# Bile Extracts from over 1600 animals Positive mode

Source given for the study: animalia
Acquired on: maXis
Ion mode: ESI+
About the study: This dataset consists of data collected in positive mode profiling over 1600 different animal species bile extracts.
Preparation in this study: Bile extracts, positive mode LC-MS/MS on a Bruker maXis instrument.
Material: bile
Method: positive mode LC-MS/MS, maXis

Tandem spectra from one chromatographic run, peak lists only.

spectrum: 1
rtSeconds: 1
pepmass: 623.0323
peaks:
  269.938: 5
  274.933: 4
  287.949: 3
  289.947: 7
  290.923: 4
  291.941: 5
  292.928: 4
  331.955: 12
  333.950: 4
  351.959: 8
  353.952: 4
  373.970: 3
  393.969: 20
  395.964: 5
  411.981: 4
  413.976: 12
  415.975: 16
  416.965: 3
  455.989: 22
  457.978: 7
  475.992: 22
  477.988: 37
  478.981: 6
  540.005: 95
  541.004: 12
  558.017: 34
  559.025: 4
  623.032: 100

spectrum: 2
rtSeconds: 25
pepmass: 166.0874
peaks:
  102.052: 4
  103.058: 95
  104.064: 12
  107.047: 3
  118.054: 3
  119.070: 4
  120.083: 100
  121.086: 14
  150.085: 2

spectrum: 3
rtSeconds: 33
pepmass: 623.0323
peaks:
  125.993: 4
  204.975: 4
  269.939: 5
  287.948: 5
  289.941: 6
  290.923: 4
  292.924: 4
  311.945: 4
  329.960: 6
  331.954: 15
  333.948: 4
  351.957: 7
  353.958: 5
  373.964: 4
  393.970: 25
  395.966: 6
  413.976: 17
  415.972: 12
  455.990: 21
  457.982: 7
  475.996: 23
  477.989: 41
  478.976: 5
  540.007: 100
  541.009: 11
  558.017: 33
  559.024: 4
  623.031: 94

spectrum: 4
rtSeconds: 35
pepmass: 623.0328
peaks:
  247.934: 4
  269.935: 4
  287.948: 5
  289.943: 6
  290.926: 6
  291.941: 4
  329.956: 4
  331.954: 10
  333.949: 5
  349.959: 3
  351.962: 10
  353.954: 5
  373.958: 4
  391.976: 4
  393.969: 25
  411.976: 3
  413.976: 15
  415.974: 15
  455.985: 22
  457.980: 8
  475.993: 26
  477.991: 41
  478.989: 5
  540.005: 100
  541.010: 9
  558.018: 33
  559.018: 3
  623.032: 87

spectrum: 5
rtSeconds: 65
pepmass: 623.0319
peaks:
  125.996: 5
  204.976: 4
  245.934: 4
  269.936: 4
  289.942: 8
  290.926: 5
  331.952: 13
  333.952: 4
  351.958: 9
  352.945: 4
  353.958: 5
  373.964: 4
  393.971: 25
  395.964: 5
  411.984: 4
  413.972: 13
  415.975: 14
  416.958: 4
  455.987: 19
  457.980: 7
  475.991: 25
  477.990: 39
  478.990: 4
  540.006: 100
  541.008: 13
  558.016: 37
  559.015: 4
  623.032: 92

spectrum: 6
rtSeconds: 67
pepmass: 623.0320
peaks:
  125.994: 4
  204.975: 4
  245.936: 4
  287.948: 6
  289.944: 7
  291.941: 4
  329.956: 6
  331.951: 12
  333.948: 4
  351.960: 10
  353.956: 6
  354.936: 4
  373.958: 5
  393.970: 21
  395.961: 4
  411.981: 4
  413.973: 17
  415.972: 16
  455.986: 23
  457.981: 8
  475.995: 22
  477.991: 40
  478.983: 5
  540.007: 100
  541.007: 12
  558.015: 37
  559.022: 4
  623.032: 94

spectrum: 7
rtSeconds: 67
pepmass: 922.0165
peaks:
  135.007: 5
  301.138: 8
  303.185: 5
  518.480: 5
  770.996: 5
  789.935: 5
  922.020: 100

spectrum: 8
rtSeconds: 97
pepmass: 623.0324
peaks:
  125.993: 4
  269.935: 3
  287.947: 3
  289.945: 7
  290.929: 4
  291.937: 5
  292.929: 3
  311.946: 3
  329.958: 4
  331.954: 11
  333.949: 4
  351.959: 9
  353.957: 5
  373.965: 4
  393.968: 19
  395.970: 5
  413.978: 12
  415.969: 17
  455.983: 19
  457.981: 5
  475.994: 18
  477.990: 35
  478.988: 6
  540.005: 100
  541.007: 12
  558.015: 31
  559.025: 3
  623.031: 94

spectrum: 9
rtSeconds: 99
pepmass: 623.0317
peaks:
  125.995: 4
  269.940: 5
  287.946: 4
  289.942: 6
  290.931: 5
  329.956: 4
  331.953: 13
  351.961: 10
  353.956: 4
  373.966: 4
  391.975: 5
  393.972: 22
  395.967: 5
  413.974: 15
  414.961: 4
  415.966: 14
  416.957: 4
  455.985: 19
  457.980: 7
  475.994: 21
  477.989: 41
  478.983: 5
  539.905: 8
  540.007: 100
  541.012: 11
  558.014: 35
  559.022: 5
  623.033: 92

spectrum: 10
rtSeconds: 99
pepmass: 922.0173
peaks:
  643.981: 5
  922.023: 100

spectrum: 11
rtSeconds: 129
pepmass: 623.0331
peaks:
  125.993: 5
  269.935: 5
  287.945: 4
  289.943: 7
  290.926: 4
  291.941: 4
  329.962: 4
  331.953: 11
  351.955: 8
  353.952: 5
  373.962: 4
  391.975: 4
  393.970: 24
  395.965: 5
  413.975: 16
  415.973: 14
  455.988: 20
  457.985: 7
  475.993: 23
  477.988: 37
  478.980: 5
  540.005: 100
  541.008: 14
  558.018: 34
  559.019: 5
  623.031: 92

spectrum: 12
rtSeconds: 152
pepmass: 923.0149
peaks:
  164.070: 4
  175.031: 5
  301.072: 100
  302.065: 8
  303.073: 5
  432.950: 4
  456.245: 4
  579.202: 4
  923.015: 14

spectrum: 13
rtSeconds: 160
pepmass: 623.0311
peaks:
  269.936: 5
  287.947: 4
  289.942: 7
  290.927: 5
  291.937: 5
  329.956: 4
  331.956: 11
  333.950: 4
  351.957: 11
  352.945: 4
  353.954: 5
  373.960: 4
  391.979: 4
  393.968: 22
  395.966: 4
  413.979: 13
  415.968: 13
  416.957: 4
  455.987: 20
  457.986: 5
  475.992: 24
  477.987: 40
  478.981: 4
  540.004: 100
  541.006: 10
  558.019: 31
  559.023: 5
  623.032: 93

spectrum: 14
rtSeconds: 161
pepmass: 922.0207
peaks:
  301.017: 8
  301.071: 78
  301.129: 5
  302.069: 17
  632.114: 5
  643.977: 7
  787.160: 5
  922.013: 100

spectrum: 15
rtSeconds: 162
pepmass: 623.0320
peaks:
  125.993: 4
  269.933: 5
  287.945: 6
  289.943: 7
  290.925: 5
  291.943: 4
  309.950: 4
  329.956: 4
  331.954: 14
  333.948: 5
  351.962: 9
  353.957: 6
  373.969: 4
  391.976: 4
  393.969: 26
  395.966: 5
  413.978: 16
  415.971: 16
  455.987: 23
  457.984: 10
  475.993: 25
  477.990: 44
  478.992: 5
  540.005: 100
  541.010: 12
  558.017: 33
  559.021: 5
  623.033: 93

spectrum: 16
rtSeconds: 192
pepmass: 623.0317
peaks:
  245.937: 3
  269.936: 4
  287.951: 5
  289.943: 8
  290.930: 5
  291.939: 3
  292.925: 4
  329.957: 6
  331.951: 11
  333.949: 3
  349.964: 4
  351.960: 9
  373.964: 4
  391.972: 3
  393.971: 19
  395.958: 5
  413.978: 14
  415.971: 15
  455.988: 20
  457.983: 6
  475.994: 26
  477.989: 34
  478.987: 5
  540.005: 100
  541.008: 11
  558.017: 31
  559.020: 3
  623.030: 78

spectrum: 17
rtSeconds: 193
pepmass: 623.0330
peaks:
  247.933: 5
  269.940: 5
  287.947: 4
  289.941: 9
  290.930: 7
  291.939: 6
  329.960: 5
  331.953: 13
  333.949: 5
  349.964: 4
  351.959: 10
  352.945: 5
  353.958: 6
  393.971: 26
  395.967: 7
  413.973: 16
  415.970: 13
  455.988: 20
  457.984: 8
  475.995: 27
  477.988: 41
  478.982: 5
  540.007: 99
  541.012: 13
  558.019: 40
  559.024: 5
  602.031: 4
  623.034: 100

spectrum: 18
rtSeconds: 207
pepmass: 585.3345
peaks:
  141.103: 6
  185.099: 8
  185.122: 5
  185.168: 22
  187.085: 5
  188.072: 24
  205.101: 15
  213.163: 25
  214.091: 5
  231.085: 7
  255.160: 5
  256.136: 7
  284.203: 7
  302.080: 5
  302.154: 100
  303.122: 5
  303.157: 15
  304.185: 5
  307.193: 5
  370.131: 7
  373.173: 10
  423.214: 5
  475.957: 5
  525.667: 5
  558.014: 9

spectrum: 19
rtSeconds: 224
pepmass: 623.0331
peaks:
  248.978: 4
  269.938: 5
  287.952: 5
  289.942: 8
  290.925: 5
  291.939: 4
  309.953: 3
  329.956: 5
  331.953: 13
  333.947: 4
  351.957: 11
  353.957: 5
  354.941: 4
  373.963: 6
  393.970: 22
  395.964: 6
  413.979: 13
  415.971: 17
  455.989: 22
  457.984: 6
  475.991: 24
  477.989: 40
  478.985: 5
  540.006: 100
  541.010: 15
  558.017: 31
  559.020: 4
  623.033: 95

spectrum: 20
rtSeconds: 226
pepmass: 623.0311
peaks:
  125.995: 5
  269.935: 6
  287.947: 6
  289.943: 7
  290.929: 5
  291.938: 4
  311.946: 4
  329.958: 7
  331.952: 13
  333.948: 4
  351.963: 9
  353.957: 5
  373.963: 4
  391.979: 4
  393.970: 26
  413.978: 17
  415.970: 17
  416.958: 4
  455.987: 23
  457.979: 9
  475.990: 31
  477.988: 45
  478.983: 5
  540.005: 100
  541.007: 14
  558.017: 32
  559.019: 4
  623.032: 92

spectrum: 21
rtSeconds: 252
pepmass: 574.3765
peaks:
  161.135: 3
  253.196: 2
  281.224: 2
  365.319: 9
  366.323: 2
  383.330: 2
  476.407: 69
  477.412: 23
  478.417: 3
  494.418: 100
  495.421: 32
  496.428: 5

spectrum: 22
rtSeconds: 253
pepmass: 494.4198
peaks:
  123.118: 7
  133.105: 7
  145.055: 7
  146.086: 6
  147.125: 7
  157.103: 9
  159.115: 6
  171.122: 6
  191.147: 7
  227.174: 6
  229.196: 6
  239.180: 8
  253.208: 6
  254.197: 10
  255.209: 11
  271.183: 6
  281.227: 16
  309.260: 5
  342.151: 7
  353.194: 8
  355.259: 6
  365.318: 14
  371.240: 8
  371.278: 6
  383.325: 8
  430.234: 6
  490.389: 6
  494.423: 100

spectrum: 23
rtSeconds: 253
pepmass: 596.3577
peaks:
  100.075: 3
  120.961: 4
  190.005: 3
  201.168: 4
  213.161: 4
  319.253: 3
  365.302: 6
  405.311: 8
  423.240: 4
  423.323: 54
  424.311: 12
  424.336: 15
  425.281: 4
  476.406: 22
  477.398: 12
  494.419: 14
  495.395: 3
  495.431: 5
  498.292: 3
  498.390: 4
  509.393: 4
  518.429: 4
  535.431: 5
  537.462: 3
  554.240: 4
  557.243: 3
  572.250: 7
  596.354: 100

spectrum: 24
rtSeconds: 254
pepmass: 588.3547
peaks:
  135.124: 4
  145.102: 3
  147.113: 5
  157.106: 3
  159.120: 5
  161.133: 3
  163.149: 4
  187.143: 3
  199.145: 4
  201.165: 4
  213.165: 5
  215.179: 3
  227.181: 4
  253.200: 8
  254.207: 4
  255.208: 7
  281.223: 7
  283.239: 4
  365.319: 45
  366.323: 12
  367.328: 3
  383.335: 10
  490.391: 44
  491.392: 19
  492.403: 4
  508.396: 100
  509.406: 36
  510.403: 7

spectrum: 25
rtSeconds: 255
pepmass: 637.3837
peaks:
  100.080: 21
  101.087: 3
  117.105: 3
  139.086: 4
  365.316: 3
  423.282: 3
  423.321: 13
  424.295: 3
  481.410: 12
  482.382: 3
  482.426: 4
  499.423: 7
  500.432: 3
  503.381: 2
  517.436: 73
  518.337: 3
  518.440: 19
  519.443: 5
  521.411: 4
  522.412: 3
  535.402: 3
  535.460: 3
  539.415: 100
  540.421: 27
  541.418: 4
  557.427: 10
  558.434: 3
  637.388: 21

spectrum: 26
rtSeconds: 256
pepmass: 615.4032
peaks:
  100.079: 14
  117.107: 7
  365.320: 3
  481.412: 8
  482.422: 3
  499.425: 8
  500.416: 3
  517.432: 48
  518.439: 18
  519.432: 3
  535.444: 100
  536.447: 35
  537.451: 6
  560.266: 2

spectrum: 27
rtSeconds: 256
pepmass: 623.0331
peaks:
  125.994: 5
  269.940: 5
  274.934: 5
  287.949: 6
  289.942: 8
  290.928: 5
  329.959: 5
  331.953: 12
  333.948: 5
  351.958: 12
  353.957: 4
  373.957: 5
  393.970: 22
  394.967: 3
  395.966: 6
  413.977: 17
  415.969: 14
  416.957: 5
  455.988: 21
  457.979: 7
  475.994: 27
  477.990: 40
  478.993: 5
  540.007: 100
  541.013: 13
  558.017: 35
  559.021: 4
  623.033: 93

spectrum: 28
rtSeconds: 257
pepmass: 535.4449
peaks:
  100.079: 12
  109.109: 4
  126.022: 15
  147.119: 9
  148.005: 100
  159.116: 4
  185.142: 6
  211.149: 5
  319.246: 7
  337.246: 10
  338.254: 5
  355.238: 6
  355.265: 7
  377.229: 6
  394.271: 8
  395.254: 28
  413.179: 5
  413.265: 90
  414.234: 8
  414.270: 8
  447.271: 5
  462.257: 13
  463.263: 6
  484.248: 8
  502.262: 26
  503.268: 7
  520.268: 27
  535.442: 24

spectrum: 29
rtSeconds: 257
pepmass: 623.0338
peaks:
  125.994: 4
  274.935: 4
  287.949: 4
  289.944: 8
  290.931: 5
  291.944: 5
  329.958: 5
  331.953: 14
  351.960: 8
  352.941: 4
  353.956: 6
  373.968: 4
  391.974: 4
  393.968: 20
  413.978: 11
  414.973: 3
  415.971: 15
  455.987: 22
  457.983: 6
  475.993: 22
  477.991: 39
  478.980: 6
  540.006: 95
  541.007: 13
  558.016: 34
  559.025: 5
  623.032: 100

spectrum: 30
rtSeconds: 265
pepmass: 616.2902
peaks:
  100.080: 9
  169.983: 9
  226.015: 20
  255.314: 7
  256.012: 15
  257.003: 7
  305.193: 8
  339.258: 18
  477.912: 7
  517.433: 45
  518.378: 8
  518.434: 16
  520.294: 8
  535.366: 12
  535.447: 91
  536.398: 13
  536.443: 54
  573.245: 8
  574.237: 7
  576.254: 8
  595.290: 10
  597.292: 9
  612.157: 8
  612.289: 26
  613.296: 100
  614.187: 19
  614.286: 56
  616.287: 38

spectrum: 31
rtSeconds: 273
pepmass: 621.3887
peaks:
  100.079: 14
  125.993: 5
  139.086: 8
  289.944: 8
  290.928: 5
  291.936: 5
  331.954: 12
  351.958: 13
  353.955: 5
  393.971: 23
  413.976: 15
  415.969: 13
  455.984: 20
  475.991: 25
  477.988: 39
  478.984: 5
  483.427: 11
  484.430: 5
  501.441: 59
  502.442: 18
  505.412: 7
  523.422: 86
  524.424: 32
  525.429: 7
  540.005: 100
  541.007: 10
  558.020: 32
  621.388: 17

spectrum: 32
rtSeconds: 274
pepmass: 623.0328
peaks:
  100.080: 6
  139.086: 5
  248.981: 4
  287.946: 4
  289.942: 7
  331.954: 10
  351.960: 8
  353.957: 4
  373.959: 4
  393.968: 19
  395.969: 5
  413.976: 16
  415.967: 12
  455.987: 21
  457.982: 5
  475.991: 23
  477.989: 38
  478.980: 5
  483.435: 4
  501.442: 19
  502.445: 8
  523.421: 26
  524.419: 11
  540.005: 100
  541.009: 13
  558.017: 31
  621.382: 7
  623.031: 83

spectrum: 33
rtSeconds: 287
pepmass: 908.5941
peaks:
  339.267: 4
  464.281: 100
  465.284: 29
  466.281: 8
  482.291: 17
  483.295: 5
  500.304: 12
  501.308: 3

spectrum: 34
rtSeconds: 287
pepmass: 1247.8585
peaks:
  355.259: 3
  373.269: 2
  429.256: 9
  430.262: 2
  431.274: 100
  432.279: 27
  433.275: 3
  449.285: 5
  472.300: 5
  839.570: 15
  840.570: 9
  841.566: 2

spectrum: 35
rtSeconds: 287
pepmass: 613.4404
peaks:
  159.119: 3
  161.136: 2
  181.128: 3
  193.124: 2
  199.148: 3
  207.138: 2
  213.167: 6
  227.179: 2
  241.190: 2
  247.169: 4
  319.238: 3
  337.249: 17
  338.250: 3
  355.261: 100
  356.266: 26
  357.270: 3
  373.272: 23
  374.278: 8

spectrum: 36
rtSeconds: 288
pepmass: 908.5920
peaks:
  339.268: 6
  464.281: 100
  465.284: 27
  466.283: 8
  482.292: 16
  483.296: 4
  500.304: 9
  501.311: 3

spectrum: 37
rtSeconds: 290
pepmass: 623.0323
peaks:
  125.995: 4
  245.938: 4
  269.937: 5
  287.943: 6
  289.943: 8
  290.928: 5
  291.941: 5
  309.949: 4
  329.958: 6
  331.952: 13
  351.958: 10
  352.944: 4
  371.970: 5
  373.962: 7
  393.968: 24
  395.966: 4
  413.977: 19
  415.973: 16
  455.984: 21
  457.979: 7
  475.993: 25
  477.987: 38
  478.988: 5
  540.007: 100
  541.010: 14
  558.019: 37
  559.029: 4
  623.033: 99

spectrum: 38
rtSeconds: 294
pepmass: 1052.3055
peaks:
  215.138: 3
  245.106: 2
  429.267: 4
  430.275: 4
  431.172: 4
  431.277: 84
  432.140: 3
  432.190: 3
  432.279: 26
  433.272: 4
  434.266: 4
  449.282: 9
  450.291: 4
  472.302: 5
  473.308: 3
  504.238: 3
  504.280: 3
  523.300: 3
  524.445: 3
  544.265: 3
  557.251: 3
  640.363: 3
  643.830: 3
  643.878: 4
  644.013: 100
  645.013: 14
  646.024: 3
  945.489: 2

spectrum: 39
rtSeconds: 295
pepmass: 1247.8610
peaks:
  373.272: 3
  426.320: 3
  431.275: 100
  432.279: 27
  433.281: 5
  449.285: 23
  450.289: 6
  632.411: 6
  632.916: 5
  633.417: 2
  837.560: 2
  839.566: 59
  840.569: 31
  841.572: 9

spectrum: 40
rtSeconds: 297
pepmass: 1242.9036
peaks:
  355.262: 19
  356.265: 4
  373.272: 57
  374.275: 15
  391.284: 8
  392.287: 2
  426.319: 72
  427.323: 20
  428.326: 3
  431.275: 100
  432.278: 9
  449.286: 11
  623.411: 2
  632.414: 17
  632.914: 12
  633.419: 5
  799.575: 7
  800.579: 4
  817.583: 45
  818.588: 25
  819.592: 7
  834.614: 6
  835.613: 3
  836.559: 3
  837.056: 3
  839.566: 59
  840.569: 11

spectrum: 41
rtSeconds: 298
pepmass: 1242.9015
peaks:
  355.262: 16
  356.266: 5
  373.272: 51
  374.277: 13
  375.276: 2
  391.283: 8
  426.319: 62
  427.323: 17
  431.274: 100
  432.277: 10
  449.286: 11
  632.414: 9
  632.918: 8
  633.416: 3
  799.574: 5
  800.578: 3
  817.584: 34
  818.587: 18
  819.589: 5
  834.608: 4
  835.610: 2
  839.565: 50
  840.567: 8

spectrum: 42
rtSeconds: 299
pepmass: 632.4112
peaks:
  199.146: 2
  227.173: 2
  241.191: 3
  245.159: 3
  247.163: 4
  249.184: 3
  261.185: 3
  319.240: 3
  337.215: 3
  337.250: 7
  355.261: 100
  356.262: 27
  357.260: 3
  373.191: 3
  373.272: 33
  374.271: 10
  428.247: 2
  431.273: 21
  432.279: 6
  447.174: 2
  447.249: 13
  448.246: 3
  449.293: 4
  465.253: 27
  466.256: 7
  483.262: 7
  484.268: 2
  488.263: 2

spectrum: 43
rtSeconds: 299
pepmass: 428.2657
peaks:
  147.120: 4
  159.117: 5
  161.135: 5
  173.134: 3
  187.147: 3
  199.150: 4
  201.167: 3
  211.153: 3
  213.163: 6
  214.167: 4
  227.148: 3
  227.181: 5
  245.151: 5
  247.168: 7
  254.202: 3
  255.205: 3
  261.182: 3
  273.191: 3
  319.244: 3
  337.251: 10
  338.248: 3
  355.261: 100
  356.264: 28
  357.265: 4
  373.272: 16
  374.281: 5
  411.224: 3
  413.303: 3

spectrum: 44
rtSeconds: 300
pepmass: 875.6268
peaks:
  133.103: 2
  157.086: 4
  201.167: 4
  215.181: 2
  227.177: 3
  253.194: 5
  285.189: 2
  319.236: 3
  355.178: 4
  355.261: 50
  356.263: 13
  357.273: 3
  369.313: 5
  373.272: 29
  374.274: 8
  377.281: 2
  395.286: 8
  396.298: 4
  411.286: 4
  413.303: 100
  414.307: 25
  415.308: 5
  429.298: 7
  431.313: 99
  432.317: 23
  433.324: 5
  447.312: 3
  449.327: 2

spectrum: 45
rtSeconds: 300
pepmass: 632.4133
peaks:
  225.106: 3
  225.151: 3
  227.156: 3
  245.156: 5
  247.160: 3
  255.212: 3
  319.244: 4
  337.244: 5
  355.261: 100
  356.264: 28
  357.267: 5
  373.272: 35
  374.271: 11
  417.305: 3
  429.232: 5
  431.272: 34
  432.284: 10
  447.244: 19
  448.209: 3
  448.252: 3
  449.278: 4
  465.254: 23
  466.255: 12
  470.266: 3
  483.219: 5
  483.255: 9
  488.278: 3
  506.264: 3

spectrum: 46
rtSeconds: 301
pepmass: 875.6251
peaks:
  157.087: 10
  253.193: 6
  254.202: 3
  285.184: 5
  319.233: 2
  339.265: 2
  355.261: 52
  356.265: 12
  357.272: 3
  369.316: 6
  373.271: 24
  374.273: 6
  391.286: 3
  395.295: 13
  396.290: 4
  413.303: 100
  414.307: 30
  415.308: 5
  431.313: 89
  432.317: 25
  433.321: 4
  449.324: 3

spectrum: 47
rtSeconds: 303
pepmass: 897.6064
peaks:
  355.268: 4
  369.315: 3
  413.303: 5
  431.228: 3
  431.280: 11
  432.297: 4
  432.326: 5
  449.283: 3
  487.287: 3
  489.317: 100
  490.220: 3
  490.320: 28
  491.227: 3
  491.282: 4
  491.326: 6

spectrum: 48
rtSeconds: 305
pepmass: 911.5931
peaks:
  142.940: 9
  215.182: 6
  257.231: 6
  351.301: 97
  352.301: 24
  355.258: 87
  356.270: 17
  369.315: 100
  370.259: 7
  370.317: 41
  371.323: 6
  373.199: 7
  373.269: 50
  374.266: 23
  387.318: 36
  388.325: 11
  405.333: 10
  431.275: 8
  449.270: 84
  450.215: 7
  450.275: 33
  467.278: 62
  468.278: 19
  469.283: 8
  475.348: 11
  489.331: 7
  500.337: 24
  501.332: 23

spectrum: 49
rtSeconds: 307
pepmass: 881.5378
peaks:
  135.124: 11
  261.193: 5
  313.211: 5
  337.186: 6
  337.253: 8
  338.267: 6
  339.261: 6
  355.262: 95
  356.263: 21
  357.207: 6
  357.275: 100
  358.281: 26
  373.272: 39
  374.274: 20
  375.279: 6
  376.271: 5
  391.280: 5
  413.304: 10
  417.326: 9
  431.270: 10
  432.252: 5
  432.290: 11
  453.267: 5
  473.315: 22
  474.331: 6
  475.343: 28
  476.342: 11
  489.317: 12

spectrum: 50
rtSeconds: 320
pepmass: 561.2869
peaks:
  109.104: 8
  142.941: 34
  144.936: 5
  165.102: 5
  169.062: 8
  171.125: 7
  253.186: 6
  351.299: 5
  420.228: 6
  431.274: 7
  449.264: 6
  467.221: 5
  467.278: 9
  468.248: 6
  523.303: 6
  540.266: 7
  559.258: 10
  561.282: 100

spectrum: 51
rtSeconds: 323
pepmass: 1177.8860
peaks:
  195.141: 2
  243.216: 3
  339.269: 5
  355.263: 2
  357.275: 100
  358.277: 29
  359.284: 5
  375.288: 24
  376.287: 8
